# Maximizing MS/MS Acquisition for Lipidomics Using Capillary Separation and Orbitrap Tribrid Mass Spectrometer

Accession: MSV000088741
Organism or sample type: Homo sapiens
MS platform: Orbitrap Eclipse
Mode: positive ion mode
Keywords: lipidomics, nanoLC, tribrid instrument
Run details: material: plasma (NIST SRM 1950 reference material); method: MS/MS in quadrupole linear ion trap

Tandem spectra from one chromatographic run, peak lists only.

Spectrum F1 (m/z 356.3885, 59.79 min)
strong (>30%): 286.045 90.979
medium (5-30%): 249.280 57.061 284.908 92.077 84.917 161.079 285.224 338.118 68.919 328.285 177.138 323.939 321.297 239.836
weak (<5%): 86.945 95.019 270.125

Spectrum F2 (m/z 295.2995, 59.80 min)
strong (>30%): 225.018 90.970
medium (5-30%): 227.019 73.059

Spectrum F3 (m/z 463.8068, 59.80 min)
strong (>30%): 360.982
medium (5-30%): 431.006 90.931 72.967 360.026 342.739 343.094 227.039 149.054 408.118 431.387 429.096 358.871 425.860
weak (<5%): 150.991 167.117 359.323

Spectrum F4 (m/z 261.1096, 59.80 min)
strong (>30%): 159.938 57.048 148.965 218.892 169.996 171.167 242.940
medium (5-30%): 131.096 95.089 214.935 172.964 143.087 109.051 121.022 205.109 219.218 107.085 134.955 99.084 124.920 187.059 163.032

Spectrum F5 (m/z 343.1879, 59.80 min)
strong (>30%): 220.044 163.014 104.953 73.010 91.013 202.172
medium (5-30%): 75.008 326.866 101.073 57.023 71.063 93.114 325.026 327.278 114.969 125.018 99.112 143.178 73.962 123.031 202.843 203.145

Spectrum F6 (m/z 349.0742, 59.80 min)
strong (>30%): 147.107
medium (5-30%): 229.101 57.007 148.896 271.106 221.049 137.093 81.025 169.040 253.091
weak (<5%): 247.126 273.245 331.720 64.906 166.967 120.994 317.223 71.076 215.039

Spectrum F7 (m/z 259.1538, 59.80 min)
strong (>30%): 159.013 214.930 111.072 175.068 129.090 56.954 101.136 217.197 149.118 241.192 81.020 54.948 213.212 82.951 145.069
medium (5-30%): 166.949 71.104 128.035 98.954 163.120 86.087 119.120

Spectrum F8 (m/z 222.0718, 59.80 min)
strong (>30%): 91.103 73.036 204.056 92.103
medium (5-30%): 86.966 140.065 176.205
weak (<5%): 161.928 104.984 165.917 137.917

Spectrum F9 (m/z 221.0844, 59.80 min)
strong (>30%): 148.987
medium (5-30%): 90.993 73.011 93.030 75.055 209.011 177.034
weak (<5%): 120.915

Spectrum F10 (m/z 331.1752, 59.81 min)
strong (>30%): 99.019
medium (5-30%): 229.097 270.977 90.968 107.983 54.966 148.945 72.970
weak (<5%): 149.849 177.161 117.034 92.106 70.936

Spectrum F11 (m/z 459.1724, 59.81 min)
strong (>30%): 224.967 240.014 225.971 221.074 222.003 167.072 148.986 238.983 300.034
medium (5-30%): 72.970 299.076 91.024 149.880 298.775 167.948 370.041 295.083 280.913 227.933 91.998 300.966 227.025

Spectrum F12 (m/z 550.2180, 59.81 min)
strong (>30%): 238.977 223.037 240.975 221.153 372.032 240.052 222.010 224.031 297.101 227.009 371.008 296.172 241.993
medium (5-30%): 298.935 226.063 225.023 242.295 301.038 298.089 294.973 295.844 370.100

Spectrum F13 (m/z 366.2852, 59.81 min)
strong (>30%): 56.972 101.069 58.954 88.086
medium (5-30%): 157.056 114.999 132.908 96.994 260.307 137.904 99.059 218.750 320.123 331.135 173.146 279.182 162.934 243.001 151.049 289.259 69.009 141.909

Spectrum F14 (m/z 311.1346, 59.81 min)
strong (>30%): 240.010 222.044 221.082
medium (5-30%): 226.058 90.917 225.078 239.099 72.999 56.940 74.022 256.212 295.269 123.039 138.936
weak (<5%): 227.107 243.925 238.787 210.263 70.984 241.146 217.926 68.969

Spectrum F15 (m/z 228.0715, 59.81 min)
strong (>30%): 54.994 83.028 56.004
medium (5-30%): 59.906 72.953 95.058 74.078 57.022 88.052 210.262 199.944 85.059 123.013 81.093 218.055 209.906
weak (<5%): 109.058

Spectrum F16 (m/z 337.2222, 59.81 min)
strong (>30%): 87.015 56.967
medium (5-30%): 58.989 68.975 123.038 54.989 277.075 267.156 308.788 129.024 301.327 305.374 208.928 119.093 225.198 100.043 148.845 120.949 70.994 309.142 97.059 105.913

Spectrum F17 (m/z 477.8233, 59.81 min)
strong (>30%): 241.019 226.025 300.965 298.144 240.014 221.044 372.376 149.960 296.673 274.877 241.990 224.099 290.990 371.967 408.690 265.142 224.978 381.429 334.934 432.678 337.151 228.018

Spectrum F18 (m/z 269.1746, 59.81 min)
strong (>30%): 99.030 54.946
medium (5-30%): 57.040 81.035
weak (<5%): 69.025

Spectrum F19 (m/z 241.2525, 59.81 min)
strong (>30%): 56.928 69.064 54.990 185.058 95.039 97.053 83.042 213.117 223.021 91.058 135.076 114.109 121.012 107.006 168.047 80.957 123.032
medium (5-30%): 125.009 104.955 71.090 84.885 109.120

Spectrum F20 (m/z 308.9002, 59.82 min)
strong (>30%): 58.965
medium (5-30%): 117.047 122.952 90.952 251.202 83.060
weak (<5%): 95.099

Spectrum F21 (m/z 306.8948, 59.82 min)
strong (>30%): 121.012 212.964
medium (5-30%): 90.932 149.084 289.130 247.024 203.172 260.990 162.887 127.029 165.066 245.130 142.954 176.960 267.907 133.099 161.168 270.892 264.702 144.904 243.247 137.173

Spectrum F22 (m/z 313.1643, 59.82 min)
strong (>30%): 91.001 225.067 92.076 148.945
medium (5-30%): 81.033 149.941

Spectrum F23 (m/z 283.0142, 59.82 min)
strong (>30%): 142.035 143.046
medium (5-30%): 89.055 55.936

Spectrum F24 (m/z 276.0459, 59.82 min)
strong (>30%): 99.104 203.951 276.043 222.100
medium (5-30%): 80.903 56.971 147.078 230.267 135.101 58.937 164.988 259.123 258.147 115.023 85.046 240.208 83.930 97.119 145.103 252.827 93.113 73.986

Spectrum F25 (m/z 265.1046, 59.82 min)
strong (>30%): 149.086 121.105 176.963 57.047 222.995 95.100 134.919 68.954 123.167 219.237 205.140 188.930
medium (5-30%): 159.205 107.078 111.130 201.054 191.061 137.081 247.020 105.064 172.957 129.018

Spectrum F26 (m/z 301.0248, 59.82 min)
strong (>30%): 242.106 283.025
medium (5-30%): 260.104 214.905 216.091 98.962 254.770 113.025 133.148 68.997 285.086 108.976 212.961 210.902 134.963 163.140 54.894 56.953 149.040 83.076 201.146 183.120

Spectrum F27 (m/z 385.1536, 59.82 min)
strong (>30%): 226.999 224.993 223.045 161.989 301.051 225.910 73.021
medium (5-30%): 299.103 166.991 240.968 169.017 149.091 239.088 228.981 297.067 91.032 245.932 246.244 221.209 298.158 240.093 222.027

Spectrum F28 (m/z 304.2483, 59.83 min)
strong (>30%): 111.149 69.072
medium (5-30%): 99.037 113.051 215.113 54.969 199.137 143.175 80.987
weak (<5%): 100.024 83.091

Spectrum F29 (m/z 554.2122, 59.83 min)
strong (>30%): 223.014 239.095 299.187 355.061 226.922 166.931 241.052 221.114 371.258 300.047 372.149 302.964 296.783 373.190
medium (5-30%): 91.028 405.931 224.985 300.962 151.043 222.136 358.927 430.816

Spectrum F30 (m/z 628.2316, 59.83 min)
strong (>30%): 223.031 227.039 297.125 359.794 241.200 239.109
medium (5-30%): 371.229 300.999 243.099 357.145 151.022 149.013 284.873 166.859 372.082 242.047 296.791 412.854 434.698 421.910 222.000 242.782

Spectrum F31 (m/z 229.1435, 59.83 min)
strong (>30%): 100.113 101.060 202.119
medium (5-30%): 109.078 212.022 69.022 114.092 184.080 142.145 83.081 148.173 70.056 186.150 135.074 70.988 115.067 163.893 72.990 108.085 193.915 174.140 219.885

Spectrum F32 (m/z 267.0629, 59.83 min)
strong (>30%): 249.107 57.014 84.959 98.897 81.019 95.084 225.106 123.093 149.047
medium (5-30%): 69.077 141.078 71.026 124.867 213.002 120.970 147.180 163.007 109.034 143.031 139.072 165.017 239.155

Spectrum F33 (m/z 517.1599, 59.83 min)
strong (>30%): 224.969 239.023 221.055
medium (5-30%): 227.168 284.861 499.216 91.023 295.070 355.234 424.974 243.065 367.928 148.888 393.144 140.900 436.349 313.243 441.215 75.041 335.198 429.782 328.805

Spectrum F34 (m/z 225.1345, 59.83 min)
strong (>30%): 54.992 81.067 105.070
medium (5-30%): 78.990 147.021
weak (<5%): 56.975

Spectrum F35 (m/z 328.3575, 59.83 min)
strong (>30%): 239.056 221.093 224.938
medium (5-30%): 72.990 110.970 98.920 233.890
weak (<5%): 310.269 257.072 138.162 238.229

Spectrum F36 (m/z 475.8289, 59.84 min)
strong (>30%): 238.998 225.020 298.979 369.196 295.149 221.132 167.027 148.964
medium (5-30%): 90.970 280.976 313.027 226.986 354.919 223.035

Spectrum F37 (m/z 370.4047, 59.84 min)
strong (>30%): 299.937 149.031 167.031 168.130 149.982
medium (5-30%): 298.990 328.120 282.056 280.999 91.016 164.939
weak (<5%): 85.090 73.029 284.139 297.882 327.040 283.775

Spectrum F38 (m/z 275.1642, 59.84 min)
strong (>30%): 56.984 229.153 105.093 257.153 71.018 200.954 203.017 97.089 149.016 68.972 231.170 217.196 165.059 124.908 232.973 95.078 121.139
medium (5-30%): 155.067 144.988 123.043 93.086 107.072

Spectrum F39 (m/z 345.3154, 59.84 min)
strong (>30%): 222.058 204.060
medium (5-30%): 95.117 57.008 327.797 164.083 301.245 327.292 310.917 98.949 127.165 96.994 125.065 123.070 109.053 245.120 326.864 121.103 250.847 173.002 217.071 249.259

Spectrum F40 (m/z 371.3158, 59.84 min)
strong (>30%): 287.035 91.065 72.981 285.031
medium (5-30%): 357.097 128.970 93.066 110.948 355.073 112.068 301.073 101.007 149.023 75.037 129.989 57.023 92.113 187.217 271.056 150.970 102.042 285.954

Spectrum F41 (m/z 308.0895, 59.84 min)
strong (>30%): 101.098 58.961
medium (5-30%): 120.923 90.927 73.034 56.921 291.148 249.128 128.987 213.064 115.062 121.966 98.986 290.114 159.093 87.005 232.094 232.978 150.897 165.216 284.736 89.113

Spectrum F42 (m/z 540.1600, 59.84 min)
strong (>30%): 300.909 540.161 298.792 419.167
medium (5-30%): 303.088 299.939 149.004 167.144 418.833 491.597 349.133 282.211 471.183 355.317 417.131 299.231 346.965 283.001 210.217 339.778 249.955 301.728

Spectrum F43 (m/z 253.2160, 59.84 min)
strong (>30%): 197.164 98.954 141.071 57.020 179.022 81.011
medium (5-30%): 123.013 229.014 109.123 69.077 97.008 150.952 95.037 54.999 161.130 174.942 89.004 225.176 207.163 84.973 152.983 58.961

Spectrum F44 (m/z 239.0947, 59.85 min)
strong (>30%): 222.066 90.994 194.192
medium (5-30%): 123.025 96.113 88.983 66.922 111.001 212.031 88.095 94.982 84.085 163.990 120.085 202.118 198.070 169.985 86.026 130.020 96.863 103.100 100.998

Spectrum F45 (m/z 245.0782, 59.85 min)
strong (>30%): 221.960 162.926 204.050 161.004 217.028 144.924 83.080 54.963
medium (5-30%): 84.022 86.057 139.966 99.061 178.932 218.908 123.080 215.001 199.134 158.924 121.054 56.055 95.042 132.983

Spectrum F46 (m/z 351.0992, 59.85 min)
strong (>30%): 351.104 228.112 101.050 332.939
medium (5-30%): 241.185 64.971 100.103 57.056 141.005 292.152 291.001 281.075 224.921 248.951 158.926 59.050 219.151 123.146 60.086 246.130 111.074 301.067

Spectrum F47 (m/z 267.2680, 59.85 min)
strong (>30%): 249.007 56.971 98.956 94.963 84.953 225.102 123.025 231.208
medium (5-30%): 81.038 208.955 83.090 69.046 109.005 207.085 54.968 111.148 133.157 197.025 243.914 225.925 119.102 158.941

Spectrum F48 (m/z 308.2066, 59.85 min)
strong (>30%): 101.023 58.950
medium (5-30%): 56.968 265.156 59.893 292.138 69.009 125.134 96.931 181.008 107.110 135.016 209.084
weak (<5%): 191.153 58.034 152.092 121.161 177.123 94.932 130.971 221.968

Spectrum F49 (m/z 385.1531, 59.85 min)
strong (>30%): 129.056 111.074 147.032 71.004
medium (5-30%): 354.926 227.090 100.946 228.005 242.014 72.983 56.935 355.300 91.117 226.102 241.058 244.091 222.090 93.085 167.019 167.898 203.981 285.058

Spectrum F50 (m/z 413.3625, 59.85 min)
strong (>30%): 413.357 301.145
medium (5-30%): 128.994 84.973 101.031 56.906 70.990 125.095
weak (<5%): 176.931 228.123 233.809 249.285 173.091 377.290 189.184 115.059 377.660 218.745 202.942 206.993 209.955 188.839

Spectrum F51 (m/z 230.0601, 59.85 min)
strong (>30%): 100.098 101.077 202.069 115.124 69.022 147.990 184.060
medium (5-30%): 107.099 114.101 212.098 153.153 213.210 113.111 116.067 156.072 110.118 54.927 89.045 176.110 155.205 83.042 56.945

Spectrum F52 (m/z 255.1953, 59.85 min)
strong (>30%): 255.193 56.967 142.055 83.011
medium (5-30%): 98.948 97.072 114.017 54.931 123.024 71.047 81.029 107.029 85.023 236.935 111.048 139.067 198.975 148.974 95.041 134.942 121.036 211.104

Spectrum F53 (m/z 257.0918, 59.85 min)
strong (>30%): 56.963 135.864 108.139 85.103
medium (5-30%): 142.078 81.040 54.979 121.141 159.063 183.131 68.986 141.024 201.048 211.143 87.071 94.886 70.937 97.090 89.108 99.035 228.850 123.091

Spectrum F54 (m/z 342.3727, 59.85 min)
strong (>30%): 99.072 56.950 100.026
medium (5-30%): 91.005 324.193 72.950 97.071 184.087 85.050 111.034 105.056 138.994 333.235 207.087 260.151 209.058 286.330 83.913 310.215 195.082 270.110 54.984

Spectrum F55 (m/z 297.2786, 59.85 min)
strong (>30%): 227.003 224.952
medium (5-30%): 54.978 73.068 91.070 225.941 57.029 282.994 228.977 281.036 83.059 81.104 97.130 69.002 85.022 75.034 71.078 74.022 93.040 121.135
weak (<5%): 95.085

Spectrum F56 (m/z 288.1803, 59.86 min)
strong (>30%): 68.953 95.100 119.044 123.026 99.003 81.052 270.159 56.898 211.047 111.130 150.908 107.112 73.891 214.952 71.070 245.938
medium (5-30%): 111.987 165.216 218.968 153.054 124.928 243.948

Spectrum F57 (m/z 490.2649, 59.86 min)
strong (>30%): 99.053
medium (5-30%): 419.875 472.289 419.036 99.941 418.041 391.998 366.797 420.379 149.065 350.090 240.960 331.148 460.024 472.866 358.800 150.061 163.072 331.929 83.019 389.795 73.084

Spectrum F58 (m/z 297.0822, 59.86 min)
strong (>30%): 228.089 227.066 226.120 56.980 71.046
medium (5-30%): 86.877 120.968 91.017 73.108 283.928 230.014 97.044 94.965 150.868 109.990 282.090 86.099 98.100 111.076 102.924 224.918 266.010

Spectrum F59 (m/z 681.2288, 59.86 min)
strong (>30%): 224.927 238.880 239.261 221.122 149.079 532.118
medium (5-30%): 338.186 514.892 295.133 167.080 469.952 507.548 91.025 108.110 298.931 588.859 663.121 288.027 601.176 312.825 549.093 475.653

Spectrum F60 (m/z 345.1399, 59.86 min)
strong (>30%): 108.030 99.001
medium (5-30%): 110.927 157.008 192.187 317.778 245.988 122.945 223.030 236.191 318.200 272.148 271.218 106.920 185.120 286.329 176.882 96.964 328.975 277.088 94.986 68.947

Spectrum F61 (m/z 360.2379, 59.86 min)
strong (>30%): 162.985 98.994
medium (5-30%): 141.946 101.100 105.072 100.007 341.929 114.947 289.303 73.082 109.055 56.902 345.796 86.011 82.043 325.175 271.012 178.005 314.229 249.061 161.073 343.171

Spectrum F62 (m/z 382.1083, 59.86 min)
strong (>30%): 100.967 323.190 245.945 240.929 328.941 115.086 265.954 214.930 279.985 68.956 87.017 346.016 58.907 326.015 121.041 337.903 164.027 223.164 270.010 135.007 274.957 249.905

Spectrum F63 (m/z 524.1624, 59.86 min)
strong (>30%): 359.175 428.968 108.037 377.663 429.342 489.029 467.872
medium (5-30%): 477.729 70.002 405.152 482.322 325.140 410.113 434.882 227.083 342.305 428.181 375.129 418.295 413.763 401.974 487.103
